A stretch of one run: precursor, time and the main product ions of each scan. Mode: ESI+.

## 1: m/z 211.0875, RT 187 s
[167.066,699]
[175.002,816]
[192.189,999]
[193.163,824]
[194.906,416]

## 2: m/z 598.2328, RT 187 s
[167.069,669]
[247.097,629]
[315.123,850]
[324.096,716]
[394.961,692]
[401.149,999]
[403.176,582]
[430.772,598]
[439.152,716]
[499.183,669]
[502.596,787]
[542.531,976]
[573.203,614]
[589.135,724]

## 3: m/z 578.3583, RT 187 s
[89.058,201]
[103.073,321]
[104.080,65]
[133.086,313]
[147.101,290]
[177.114,139]
[235.160,53]
[283.173,70]
[327.200,59]
[353.229,64]
[385.238,76]
[397.256,59]
[561.346,999]
[562.352,428]

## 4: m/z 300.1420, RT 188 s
[133.087,634]
[185.078,489]
[189.041,496]
[192.991,579]
[218.101,696]
[218.897,999]
[218.956,586]
[265.168,468]
[276.932,482]
[279.126,517]
[280.215,586]
[281.134,724]
[283.266,545]
[291.108,744]

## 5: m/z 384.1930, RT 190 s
[81.069,999]
[89.060,769]
[180.086,809]
[181.046,420]
[282.898,659]
[291.235,759]
[308.349,180]
[343.417,719]
[343.878,290]
[353.943,779]
[354.392,589]
[364.911,440]
[365.167,280]
[368.883,679]

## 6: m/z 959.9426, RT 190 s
[357.134,537]
[468.922,537]
[481.057,638]
[528.701,697]
[581.491,705]
[674.315,999]
[676.203,613]
[682.710,815]
[781.246,663]
[790.019,856]
[803.273,680]
[852.057,563]
[855.716,898]
[957.979,546]

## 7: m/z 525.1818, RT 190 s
[145.051,243]
[159.117,355]
[181.046,999]
[230.024,251]
[310.095,245]
[341.128,280]
[343.098,399]
[344.108,497]
[405.082,326]
[418.381,283]
[464.316,323]
[489.802,245]
[508.504,280]
[523.288,430]

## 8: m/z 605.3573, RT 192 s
[89.059,313]
[103.075,999]
[133.085,875]
[134.088,195]
[147.101,808]
[177.110,607]
[191.136,122]
[221.137,305]
[265.165,263]
[279.191,125]
[283.172,140]
[385.235,178]
[397.240,109]
[473.789,107]

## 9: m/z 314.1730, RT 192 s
[90.063,267]
[103.074,999]
[132.048,274]
[133.085,673]
[147.102,280]
[149.054,243]
[166.092,259]
[177.107,525]
[191.126,334]
[209.138,238]
[217.127,217]
[221.135,305]
[241.090,230]
[279.146,259]

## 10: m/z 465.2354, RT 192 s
[101.055,516]
[282.098,763]
[298.830,516]
[301.233,582]
[338.887,829]
[361.324,620]
[374.813,741]
[389.850,549]
[428.855,999]
[430.845,714]
[430.879,516]
[447.869,714]
[448.863,790]
[462.741,516]

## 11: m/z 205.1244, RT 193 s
[134.941,742]
[167.024,492]
[178.118,999]
[179.047,250]
[179.129,835]
[183.015,457]
[185.965,485]
[187.230,336]
[189.111,592]
[195.986,728]
[196.134,585]

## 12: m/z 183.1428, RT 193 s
[84.962,180]
[115.964,130]
[122.048,208]
[141.959,76]
[141.987,78]
[143.001,175]
[143.994,200]
[156.138,999]
[157.136,150]
[159.969,653]
[162.004,93]
[164.119,140]
[165.011,143]
[165.088,136]

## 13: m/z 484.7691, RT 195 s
[239.141,550]
[313.175,482]
[349.183,512]
[350.859,594]
[367.173,482]
[374.199,594]
[439.776,589]
[446.869,647]
[454.245,656]
[462.740,468]
[465.293,656]
[476.273,680]
[476.775,999]
[477.279,521]

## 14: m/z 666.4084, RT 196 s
[89.057,110]
[103.076,820]
[177.112,217]
[191.125,188]
[221.141,122]
[337.024,111]
[495.790,98]
[536.580,100]
[546.949,102]
[549.151,122]
[573.414,103]
[649.398,999]
[650.401,417]
[651.386,122]

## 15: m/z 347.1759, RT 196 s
[89.059,657]
[103.073,864]
[140.076,683]
[147.109,741]
[193.057,561]
[234.120,773]
[238.051,606]
[247.082,587]
[295.132,741]
[303.862,619]
[325.097,799]
[328.093,767]
[331.047,857]
[345.177,999]

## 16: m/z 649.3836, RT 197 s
[103.075,443]
[133.087,393]
[147.102,999]
[181.052,770]
[209.085,420]
[307.103,362]
[310.200,358]
[322.902,385]
[335.120,350]
[443.302,420]
[506.258,350]
[611.139,478]
[611.162,358]
[629.145,385]

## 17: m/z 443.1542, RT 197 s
[89.057,81]
[123.118,60]
[233.078,999]
[234.119,92]
[363.851,92]
[372.142,88]
[391.117,57]
[391.214,63]
[398.873,55]
[399.124,90]
[408.236,61]
[428.264,95]
[429.344,55]
[441.214,67]

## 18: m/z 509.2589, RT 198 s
[133.092,340]
[181.050,999]
[268.153,308]
[291.046,282]
[331.899,305]
[343.100,559]
[351.080,323]
[437.238,340]
[447.257,291]
[453.943,472]
[491.063,351]
[498.485,317]
[506.271,354]
[507.495,541]

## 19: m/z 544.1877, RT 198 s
[99.052,450]
[131.000,460]
[180.079,495]
[181.051,829]
[197.117,425]
[209.077,504]
[262.134,420]
[383.851,539]
[448.859,475]
[488.164,555]
[498.044,555]
[507.494,999]
[509.266,509]
[535.508,659]

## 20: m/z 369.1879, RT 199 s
[147.060,201]
[191.044,217]
[195.113,192]
[233.062,203]
[241.211,168]
[254.164,168]
[262.125,194]
[291.149,248]
[331.141,176]
[342.983,192]
[343.074,174]
[358.706,205]
[366.693,223]
[367.198,999]

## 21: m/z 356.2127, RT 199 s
[89.059,527]
[90.060,81]
[103.074,999]
[133.084,562]
[147.099,153]
[151.088,80]
[155.100,90]
[173.096,135]
[177.112,315]
[191.126,76]
[221.143,94]
[283.174,118]
[354.228,108]
[354.711,73]

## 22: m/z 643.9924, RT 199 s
[184.074,855]
[185.085,787]
[215.069,982]
[317.114,703]
[375.034,889]
[384.241,813]
[404.111,669]
[453.860,898]
[459.156,830]
[484.116,694]
[500.766,999]
[519.322,610]
[566.157,601]
[626.461,906]

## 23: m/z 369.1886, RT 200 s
[103.074,344]
[141.086,317]
[165.093,378]
[176.937,338]
[195.097,375]
[251.122,864]
[251.845,307]
[284.700,378]
[302.892,355]
[309.170,564]
[320.971,284]
[336.689,348]
[346.979,297]
[367.211,999]

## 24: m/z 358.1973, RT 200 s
[89.060,493]
[103.074,999]
[133.082,454]
[134.086,230]
[147.099,666]
[192.124,187]
[195.110,198]
[221.143,258]
[291.093,180]
[330.928,178]
[332.964,208]
[333.943,201]
[351.810,230]
[354.223,196]

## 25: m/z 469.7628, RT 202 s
[113.072,631]
[196.084,887]
[199.127,691]
[209.081,646]
[233.064,999]
[273.100,638]
[275.061,714]
[295.899,819]
[411.145,548]
[427.977,556]
[428.856,609]
[432.968,631]
[458.791,624]
[467.272,804]

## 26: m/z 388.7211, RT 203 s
[89.059,367]
[90.065,212]
[103.075,999]
[107.067,185]
[133.084,927]
[147.101,458]
[178.119,190]
[240.110,186]
[242.130,205]
[276.146,210]
[277.096,234]
[342.986,233]
[358.964,185]
[380.221,528]

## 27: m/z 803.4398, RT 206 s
[101.071,792]
[105.074,854]
[218.023,572]
[369.078,696]
[401.943,751]
[434.837,544]
[446.271,538]
[502.473,730]
[541.156,606]
[645.869,606]
[647.897,627]
[800.505,999]
[800.551,648]
[801.555,530]

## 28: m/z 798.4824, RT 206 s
[103.074,999]
[107.049,605]
[182.082,428]
[275.155,444]
[276.022,660]
[333.052,450]
[396.224,583]
[489.200,555]
[506.689,483]
[519.177,516]
[585.293,555]
[594.265,538]
[626.169,411]
[679.859,439]

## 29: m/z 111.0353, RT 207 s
[88.025,294]
[89.507,225]
[90.524,533]
[97.026,256]
[97.527,259]
[98.513,510]
[99.009,312]
[99.528,999]
[109.275,102]

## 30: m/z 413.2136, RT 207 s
[89.058,751]
[180.015,654]
[186.122,999]
[197.080,676]
[294.088,691]
[312.161,902]
[321.982,676]
[325.882,729]
[341.867,849]
[349.088,826]
[370.882,676]
[372.807,699]
[391.194,826]
[402.047,902]

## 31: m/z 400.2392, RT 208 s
[112.075,493]
[133.083,992]
[147.104,683]
[178.041,746]
[230.075,704]
[273.109,690]
[310.908,704]
[322.887,999]
[334.836,577]
[338.885,598]
[345.131,535]
[355.111,683]
[368.868,732]
[383.115,521]

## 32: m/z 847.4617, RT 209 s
[133.082,178]
[175.100,172]
[229.126,237]
[289.893,218]
[386.197,251]
[604.997,168]
[621.323,199]
[652.721,220]
[684.151,287]
[808.004,999]
[809.000,209]
[842.659,189]
[843.537,597]
[844.721,235]

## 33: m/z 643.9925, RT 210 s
[151.041,165]
[157.081,173]
[213.118,165]
[232.144,187]
[299.091,172]
[312.094,165]
[320.998,162]
[431.120,192]
[527.967,157]
[555.164,170]
[555.877,162]
[614.918,163]
[641.356,999]
[641.863,493]

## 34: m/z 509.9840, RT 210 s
[245.137,217]
[299.118,198]
[310.107,193]
[369.166,256]
[387.473,195]
[403.847,217]
[420.350,208]
[454.938,328]
[471.839,205]
[493.915,256]
[498.496,999]
[507.497,775]
[507.520,668]
[508.007,335]

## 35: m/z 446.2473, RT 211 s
[89.058,533]
[103.075,999]
[107.067,118]
[133.085,674]
[134.086,166]
[147.101,447]
[177.111,329]
[191.131,160]
[219.124,171]
[221.136,314]
[222.143,119]
[231.116,148]
[297.190,135]
[405.223,123]

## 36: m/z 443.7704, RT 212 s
[89.058,475]
[103.075,781]
[121.083,116]
[133.085,999]
[147.101,410]
[166.087,122]
[177.113,431]
[209.137,146]
[221.140,269]
[297.190,123]
[300.073,111]
[358.022,121]
[421.774,110]
[431.893,120]

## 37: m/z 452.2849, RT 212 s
[89.055,900]
[103.076,839]
[133.087,745]
[147.099,719]
[166.141,585]
[177.113,658]
[183.085,647]
[217.126,471]
[221.133,523]
[343.168,497]
[365.401,435]
[371.217,487]
[415.864,481]
[446.267,999]

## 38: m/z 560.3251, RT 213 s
[89.058,999]
[133.084,391]
[133.115,330]
[137.059,294]
[142.091,375]
[177.115,372]
[209.083,249]
[351.386,249]
[390.345,271]
[429.525,314]
[448.800,275]
[451.248,317]
[456.491,430]
[529.669,242]

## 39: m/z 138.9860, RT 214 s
[84.959,280]
[97.992,172]
[102.968,999]
[116.003,92]
[120.979,379]
[122.016,64]

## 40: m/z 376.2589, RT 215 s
[196.952,165]
[206.880,186]
[226.035,221]
[250.101,147]
[251.121,178]
[257.172,999]
[258.171,186]
[267.856,147]
[307.131,190]
[334.924,153]
[343.096,165]
[361.968,246]
[368.882,219]
[376.262,980]

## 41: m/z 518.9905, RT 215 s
[191.142,260]
[208.106,247]
[318.345,344]
[329.157,320]
[392.868,260]
[397.664,380]
[436.889,326]
[451.517,401]
[453.949,272]
[480.948,374]
[498.492,920]
[499.154,347]
[507.490,999]
[517.259,417]

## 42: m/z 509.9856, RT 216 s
[127.108,321]
[200.957,333]
[308.936,441]
[397.063,418]
[404.482,345]
[405.898,321]
[453.940,329]
[472.940,314]
[476.285,364]
[492.177,337]
[498.488,918]
[507.318,383]
[507.509,678]
[508.000,999]

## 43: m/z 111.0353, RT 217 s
[74.972,410]
[79.033,248]
[88.025,999]
[97.028,440]
[97.071,149]
[100.026,645]
[111.039,515]

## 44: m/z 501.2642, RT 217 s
[83.027,80]
[134.088,73]
[137.064,77]
[177.114,74]
[184.112,59]
[199.101,59]
[254.054,53]
[334.351,51]
[431.341,60]
[441.152,999]
[442.165,322]
[478.502,54]
[495.290,56]
[498.773,61]

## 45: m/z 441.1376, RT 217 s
[115.073,820]
[155.105,683]
[158.973,768]
[227.021,888]
[229.032,709]
[233.065,939]
[262.928,828]
[263.884,999]
[283.153,683]
[304.677,709]
[360.128,999]
[372.361,820]
[379.904,785]
[439.230,709]

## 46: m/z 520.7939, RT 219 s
[89.056,531]
[103.073,999]
[133.084,587]
[164.048,321]
[177.111,509]
[355.891,343]
[370.057,371]
[435.073,353]
[487.771,337]
[507.497,961]
[509.995,312]
[512.791,331]
[515.587,403]
[516.491,546]

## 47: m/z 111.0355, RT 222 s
[79.014,188]
[87.005,326]
[88.021,999]
[96.009,247]
[97.027,717]
[100.030,77]
[111.038,166]

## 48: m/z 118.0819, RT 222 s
[99.433,26]
[100.023,171]
[115.503,152]
[118.084,999]

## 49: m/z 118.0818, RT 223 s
[100.023,259]
[118.085,999]

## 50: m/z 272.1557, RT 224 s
[88.076,199]
[119.008,37]
[150.046,40]
[152.065,40]
[155.085,29]
[165.070,167]
[167.086,999]
[168.088,252]
[169.094,26]
[183.078,141]
[234.953,54]
[251.107,30]
[254.026,29]
[261.918,34]

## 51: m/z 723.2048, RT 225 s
[133.083,578]
[145.098,517]
[177.111,999]
[192.081,318]
[206.050,390]
[209.132,440]
[298.186,333]
[323.115,467]
[327.204,387]
[357.152,402]
[388.170,402]
[551.124,333]
[721.256,325]
[721.380,325]

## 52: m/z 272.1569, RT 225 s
[88.073,113]
[89.076,30]
[165.072,93]
[166.083,49]
[167.062,42]
[167.085,999]
[168.088,66]
[183.075,32]
[184.082,32]
[222.942,45]
[231.930,36]
[237.945,46]
[252.962,35]
[255.161,31]

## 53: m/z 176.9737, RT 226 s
[116.070,397]
[128.949,854]
[141.958,999]
[159.967,830]
[160.922,325]
[176.976,999]

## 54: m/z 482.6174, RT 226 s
[89.055,544]
[146.094,472]
[166.087,640]
[177.112,999]
[183.140,430]
[222.144,510]
[224.150,417]
[296.847,362]
[388.862,552]
[389.218,413]
[400.879,405]
[415.361,400]
[421.250,413]
[448.434,413]

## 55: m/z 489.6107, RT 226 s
[89.058,770]
[133.087,999]
[155.097,318]
[156.072,309]
[168.111,293]
[177.110,669]
[178.119,306]
[184.055,318]
[207.051,272]
[236.128,428]
[272.916,278]
[406.902,278]
[420.011,336]
[464.867,281]

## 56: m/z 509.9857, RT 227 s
[89.059,277]
[124.079,318]
[133.087,999]
[142.089,288]
[149.105,272]
[166.096,398]
[177.112,381]
[221.142,318]
[233.072,349]
[387.250,307]
[449.236,291]
[498.490,511]
[507.482,478]
[507.994,593]

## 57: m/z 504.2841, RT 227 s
[89.058,480]
[124.083,193]
[133.087,999]
[136.010,156]
[177.113,473]
[225.785,218]
[238.071,145]
[240.087,175]
[267.149,150]
[309.174,179]
[365.122,148]
[371.230,153]
[388.024,141]
[428.345,139]

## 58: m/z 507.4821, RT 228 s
[133.087,999]
[134.086,393]
[155.101,233]
[177.117,233]
[193.051,190]
[199.077,222]
[239.166,284]
[283.178,269]
[285.187,218]
[287.066,186]
[331.147,190]
[358.128,196]
[423.185,241]
[449.249,228]

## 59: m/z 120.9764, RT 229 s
[79.019,313]
[84.958,999]
[88.024,230]
[102.014,43]
[102.967,369]
[116.017,90]
[120.975,135]

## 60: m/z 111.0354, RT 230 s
[79.015,999]
[83.912,156]
[107.984,487]

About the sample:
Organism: Homo sapiens
Instrument: maXis
Sample: extract: ethanol-water 1:1; method: C18 reverse phase, ESI positive, maXis; clinical group: healthy; material: facial skin swab
Project: Shiseido skin samples
Repository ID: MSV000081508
